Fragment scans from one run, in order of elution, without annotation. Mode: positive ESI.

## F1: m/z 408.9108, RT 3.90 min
111.058:37.2
123.111:38.9
130.065:37.2
131.066:37.2
132.898:45.1
147.066:37.2
155.077:35.4
158.053:31.0
159.073:40.7
160.068:31.9
165.121:52.2
173.081:31.9
182.986:38.9
201.016:25.7
209.090:42.5
210.055:51.3
212.947:39.8
213.944:48.7
214.920:27.4
224.955:27.4
236.952:41.6
238.976:61.1
241.790:45.1
260.066:42.5
264.896:34.5
266.966:100.0
267.966:31.9
268.957:59.3
271.109:31.0
273.086:33.6
274.063:40.7
311.989:36.3
341.003:32.7
341.974:23.9
347.158:30.1
407.170:45.1

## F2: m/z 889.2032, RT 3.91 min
114.972:8.8
211.138:9.9
213.092:12.6
272.760:12.0
275.836:9.4
324.192:11.8
332.977:8.3
342.118:9.1
385.707:8.3
425.263:9.9
428.235:9.4
429.140:60.7
430.146:19.3
430.181:12.0
431.181:13.4
432.724:11.2
433.080:9.4
460.053:11.5
462.297:11.5
467.097:9.1
480.361:10.7
483.292:100.0
484.220:10.4
484.297:26.7
485.281:8.8
485.873:13.1
517.230:9.9
544.047:11.2
614.734:9.6
621.225:8.3
626.086:8.8
698.192:8.8
735.198:8.8
766.031:8.6
779.231:11.2
827.130:9.6

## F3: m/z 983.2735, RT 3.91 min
121.065:23.9
163.069:14.1
165.920:10.4
223.179:12.6
226.154:15.1
237.017:12.3
288.100:12.0
296.871:12.0
325.893:13.8
348.223:20.1
358.157:20.8
359.163:12.0
360.155:12.0
362.767:13.8
386.141:12.9
436.221:11.6
461.314:100.0
462.320:24.5
463.324:11.0
483.296:20.8
485.189:12.9
485.294:16.4
491.924:11.0
508.002:12.6
523.230:63.2
524.228:33.0
525.238:61.6
526.222:14.8
527.222:17.0
527.336:10.7
528.512:13.5
603.265:11.3
647.951:16.4
745.829:16.4
822.819:11.6
948.440:12.3

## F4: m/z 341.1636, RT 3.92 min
112.076:100.0
113.076:24.4
113.884:7.7
179.049:21.3
183.148:38.9
211.141:19.0
212.140:16.3
212.253:9.5
228.171:31.7
229.176:26.2
237.084:14.9
247.042:12.7
270.873:17.7
281.193:19.9
285.125:20.4

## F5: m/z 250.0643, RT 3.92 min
105.069:27.9
121.063:100.0
121.990:28.5
122.068:22.2
141.022:23.4
148.072:32.9
153.988:17.1
168.031:50.0
170.044:41.8
171.144:29.7
181.020:22.2
182.004:16.5
183.042:25.3
184.007:20.3
185.054:27.2
191.063:23.4
192.925:14.6
199.872:26.6
201.053:19.6
203.076:16.5
213.057:13.9
224.883:16.5
231.058:15.8
237.127:13.9
239.102:22.2

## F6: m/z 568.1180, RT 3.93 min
102.063:32.1
139.090:38.3
153.019:7.4
166.947:17.9
168.979:21.0
181.093:25.3
216.888:20.4
318.214:21.0
331.029:21.0
339.931:12.3
340.015:24.7
342.876:9.9
420.139:22.2
458.994:21.0
459.289:23.5
465.271:24.7
470.169:11.7
476.812:15.4
483.294:100.0
484.302:63.6
484.395:15.4
485.303:24.1
500.863:13.0

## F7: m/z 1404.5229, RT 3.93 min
274.980:27.1
424.676:39.3
472.368:22.9
483.291:100.0
484.270:26.4
484.305:72.1
487.023:19.3
488.201:25.0
489.076:17.1
500.262:22.1
539.092:20.7
552.057:18.6
586.181:20.7
593.174:20.0
614.936:20.0
617.243:22.9
618.114:25.7
698.244:20.7
755.858:28.6
777.997:17.1
852.785:23.6
861.712:20.0
879.068:17.1
883.375:17.9
943.977:20.0
969.350:27.1
1068.724:22.9
1092.690:18.6
1098.526:21.4
1108.046:17.9
1109.689:20.7
1175.818:24.3
1232.172:22.1
1234.710:17.1
1239.820:22.9
1358.255:27.1

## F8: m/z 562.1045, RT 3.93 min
168.992:40.4
209.980:27.7
239.105:57.5
246.036:8.5
248.944:36.2
249.095:44.7
334.187:25.5
338.208:33.0
368.051:41.5
371.999:27.7
372.128:27.7
386.121:28.7
388.024:38.3
389.075:47.9
394.006:28.7
397.220:51.1
404.192:100.0
405.919:23.4
481.478:30.9
483.292:23.4
484.286:20.2
499.272:45.8
503.802:14.9
515.254:27.7
519.454:22.3
533.253:20.2
543.978:36.2

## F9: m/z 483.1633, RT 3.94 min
137.986:27.3
186.924:26.2
213.002:39.8
224.794:34.1
228.994:30.7
233.081:42.1
235.206:38.6
238.856:37.5
246.157:47.7
278.084:37.5
287.880:31.8
306.185:22.7
313.073:14.8
313.157:46.6
314.035:52.3
317.242:38.6
318.211:34.1
319.216:48.9
331.058:59.1
333.889:21.6
339.223:18.2
351.909:31.8
355.889:34.1
370.219:100.0
371.201:26.2
382.213:36.4
397.153:55.7
398.213:45.5
399.203:40.9
424.832:29.6
433.183:29.6
463.268:50.0
480.544:36.4
481.251:39.8
481.291:13.6

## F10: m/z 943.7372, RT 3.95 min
187.060:73.5
355.180:75.5
400.954:10.2
417.870:67.3
432.848:69.4
436.520:67.3
449.400:65.3
451.500:95.9
481.033:69.4
483.096:57.1
483.293:85.7
484.312:91.8
484.812:71.4
491.822:85.7
508.302:57.1
518.897:10.2
563.687:57.1
568.246:55.1
609.106:59.2
625.817:59.2
639.724:42.9
675.193:57.1
699.203:49.0
706.013:18.4
713.707:44.9
726.857:100.0
741.102:46.9
747.994:10.2
750.538:53.1
764.137:59.2
772.667:36.7
782.896:34.7
801.753:46.9
827.908:53.1
858.426:44.9
922.394:53.1

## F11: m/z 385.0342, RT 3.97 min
100.037:17.3
105.036:18.3
106.067:53.8
107.045:21.3
107.063:20.8
117.079:5.1
123.113:19.3
135.045:46.2
136.043:21.8
154.087:15.2
160.076:15.2
165.118:19.3
173.102:25.4
177.150:21.8
180.988:22.8
188.070:100.0
189.071:38.6
210.015:15.2
217.017:25.9
288.992:14.2
289.934:22.3
302.134:8.6
323.293:7.6
354.063:23.9
367.223:24.9

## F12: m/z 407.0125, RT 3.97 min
106.064:41.8
119.058:45.9
130.063:100.0
131.012:32.6
131.064:62.3
140.030:44.9
140.047:29.6
141.015:47.9
157.021:24.5
158.063:16.3
162.942:34.7
175.053:38.8
176.957:37.7
189.145:5.1
201.059:42.8
257.147:57.1
260.830:38.8
267.976:21.4
273.077:37.7
274.053:43.9
274.084:43.9
275.066:37.7
276.696:23.5
288.174:35.7
292.124:38.8
305.983:10.2
319.070:25.5
323.218:43.9
338.879:21.4
345.066:21.4
359.254:35.7
360.129:28.6

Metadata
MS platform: maXis
Preparation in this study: Compounds diluted from 10 mM DMSO stock to 10 µM in methanol; Kinetex C18 column, 7 min water-acetonitrile gradient with 0.1% formic acid; maXis qTOF, positive ESI, data-dependent MS/MS.
Material: natural product library compound MLS001141366
Method: Bruker maXis qTOF, positive ESI, C18 reversed phase LC-MS/MS
Run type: standard
Project: NIH Natural Products Library
MassIVE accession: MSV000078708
